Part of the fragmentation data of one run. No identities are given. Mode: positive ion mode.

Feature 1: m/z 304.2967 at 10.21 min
mass/charge I
87.9762     4
91.0552     15
104.0068    5
125.0330    6
126.0307    4
129.0661    6
151.0088    3
155.8498    7
168.0392    5
170.0290    5
172.0011    6
190.0204    9
190.9914    5
202.8994    5
212.2405    10
224.1222    4
229.1024    4
235.0327    4
257.9997    6
302.2672    9
302.3020    4
304.2971    100

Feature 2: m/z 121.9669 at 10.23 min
mass/charge I
81.0467     10
95.0653     11
103.9560    8
121.9671    100

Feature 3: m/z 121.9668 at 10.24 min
mass/charge I
121.0502    6
121.9662    100
122.0792    21
122.0960    16

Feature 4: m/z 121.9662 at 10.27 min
mass/charge I
79.0547     9
80.9446     14
83.0595     7
95.0555     10
110.9489    11
121.9670    100

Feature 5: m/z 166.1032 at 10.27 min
mass/charge I
83.0640     3
120.0789    4
124.0868    100
125.0821    16
148.0867    9

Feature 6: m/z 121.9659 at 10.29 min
mass/charge I
95.0579     5
119.0185    8
121.9662    100

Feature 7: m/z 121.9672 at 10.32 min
mass/charge I
121.0717    6
121.9655    100
122.0697    7
122.0973    24

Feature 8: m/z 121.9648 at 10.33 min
mass/charge I
81.0454     6
121.9663    100

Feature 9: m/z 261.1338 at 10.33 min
mass/charge I
90.9752     11
162.1030    2
177.0954    3
191.1079    3
202.0701    3
217.0588    2
220.1024    3
234.2074    2
261.1321    100

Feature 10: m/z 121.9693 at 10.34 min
mass/charge I
83.0598     4
121.9661    100

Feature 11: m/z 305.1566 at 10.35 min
mass/charge I
91.0531     9
92.0559     4
124.0878    5
135.0013    4
168.0344    5
171.0332    4
190.0157    4
191.0230    4
212.2375    4
246.0934    4
258.0066    11
283.0422    3
287.1002    3
295.0536    3
303.1373    18
303.2042    4
305.1586    100

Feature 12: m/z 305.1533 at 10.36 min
mass/charge I
89.9806     5
91.0520     18
141.0170    9
143.0876    8
151.0014    7
155.9588    6
184.0767    4
190.0177    11
201.8211    6
212.2388    16
213.2460    6
287.1418    6
303.0969    5
303.1474    8
303.1797    5
303.3250    8
305.1555    100

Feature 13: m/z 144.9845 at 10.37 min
mass/charge I
121.9661    100
131.9619    21
144.9814    38

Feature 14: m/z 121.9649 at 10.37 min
mass/charge I
118.9407    4
121.9657    100

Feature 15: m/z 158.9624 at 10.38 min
mass/charge I
86.0754     11
90.9764     100
132.0071    9
132.0564    10

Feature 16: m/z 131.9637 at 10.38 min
mass/charge I
86.0976     33
121.9658    100
131.9605    29

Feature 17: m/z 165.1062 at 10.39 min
mass/charge I
83.0621     18
124.0874    100
125.0735    8
147.0906    3

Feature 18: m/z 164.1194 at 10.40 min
mass/charge I
90.9776     8
124.0876    100
125.1087    10
134.0597    12
135.0047    8
138.1303    11
148.0901    45
164.1203    30

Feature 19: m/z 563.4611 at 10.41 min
mass/charge I
129.0659    4
226.9466    7
283.1411    5
292.2698    7
327.1347    6
327.2918    7
378.9961    8
393.1204    5
487.3264    6
503.3294    6
533.3241    5
553.3170    6
559.4660    9
560.3908    9
560.5139    12
561.3226    100
561.3871    17
561.5095    7

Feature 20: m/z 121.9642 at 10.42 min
mass/charge I
80.0490     3
82.0527     4
83.0593     7
121.9658    100

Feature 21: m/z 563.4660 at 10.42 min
mass/charge I
101.0670    7
133.0979    11
206.1363    8
224.2396    7
233.0065    7
242.2845    8
282.2809    5
310.3211    8
311.3280    10
411.2444    10
412.9652    7
501.2000    11
515.3199    11
516.3177    9
519.2712    7
523.9893    8
559.3636    8
560.3872    16
560.5197    31
561.2441    7
561.3273    100
563.4648    32

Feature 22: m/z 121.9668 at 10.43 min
mass/charge I
103.9533    4
105.0651    6
106.0718    4
107.0533    6
121.9670    100

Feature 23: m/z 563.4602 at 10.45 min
mass/charge I
126.0667    6
225.8450    5
226.2413    5
270.8955    6
271.3231    8
282.2803    6
283.2833    7
286.1347    6
297.2516    5
309.3190    9
310.3084    8
311.2940    8
327.2966    6
327.3381    4
465.7531    10
505.2751    7
516.3345    8
547.4828    5
560.3089    15
560.3857    31
560.4323    13
560.5132    13
560.5535    9
560.8360    11
561.0870    6
561.2800    21
561.3224    100
561.3855    15
561.4847    6
561.5177    5
563.4646    98

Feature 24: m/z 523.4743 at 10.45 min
mass/charge I
81.0307     18
93.0718     31
124.0882    20
133.0811    28
195.0723    13
227.1292    18
239.1995    18
311.1283    22
311.2897    14
354.1453    26
358.1316    21
403.2478    16
439.3067    19
479.3242    39
489.1638    20
521.2728    17
521.8644    18
523.4764    100

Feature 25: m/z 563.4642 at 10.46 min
mass/charge I
168.0405    6
183.0647    7
211.0337    7
226.9605    9
231.1361    13
245.1539    10
264.1963    14
282.2806    7
310.0825    8
310.3081    6
310.8959    5
336.2443    9
371.2014    8
393.1996    8
394.3018    7
420.2045    11
427.2878    6
449.2085    6
454.9782    9
457.0887    10
479.3241    5
480.3223    6
506.2844    5
515.3031    7
517.3340    7
560.3770    25
560.5206    46
560.8694    8
561.3326    100
561.5245    16
563.4580    48

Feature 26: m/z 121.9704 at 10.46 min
mass/charge I
82.0637     92
107.9600    100

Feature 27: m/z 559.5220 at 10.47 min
mass/charge I
101.0692    3
124.0899    9
183.0574    3
212.0388    3
247.0389    2
251.1655    2
257.2119    3
288.1559    3
299.1528    3
307.1865    5
324.2053    5
328.9851    3
371.1060    3
383.2637    2
411.2060    4
411.2770    3
447.3116    3
453.9834    3
489.1754    2
502.4505    4
515.9674    2
519.1960    3
519.2610    3
521.0221    3
552.8893    3
555.2975    3
556.4137    2
557.3593    3
557.4118    4
557.4859    6
559.5167    100

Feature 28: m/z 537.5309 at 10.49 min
mass/charge I
101.0696    8
113.1385    8
184.8793    7
213.1104    6
226.9574    6
254.2474    7
281.2943    26
282.2801    100
283.2307    9
283.2722    7
284.2957    10
299.3180    14
311.0851    9
323.2533    6
325.9953    7
359.2090    7
417.2203    7
418.2860    7
471.3103    7
475.2893    8
489.7970    8
493.6738    6
495.0033    8
523.2429    6
528.2205    7
534.3300    6
535.3311    6
535.8587    13
537.5349    45

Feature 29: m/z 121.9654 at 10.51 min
mass/charge I
95.0603     10
96.0836     8
105.9406    7
121.9650    100

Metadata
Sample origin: Homo sapiens
Acquired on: maXis
Study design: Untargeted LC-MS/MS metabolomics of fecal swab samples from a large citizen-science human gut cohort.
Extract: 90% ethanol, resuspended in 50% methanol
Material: feces
Clinical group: unhealthy (not otherwise specified)
Project: AmericanGut3K dataset
Repository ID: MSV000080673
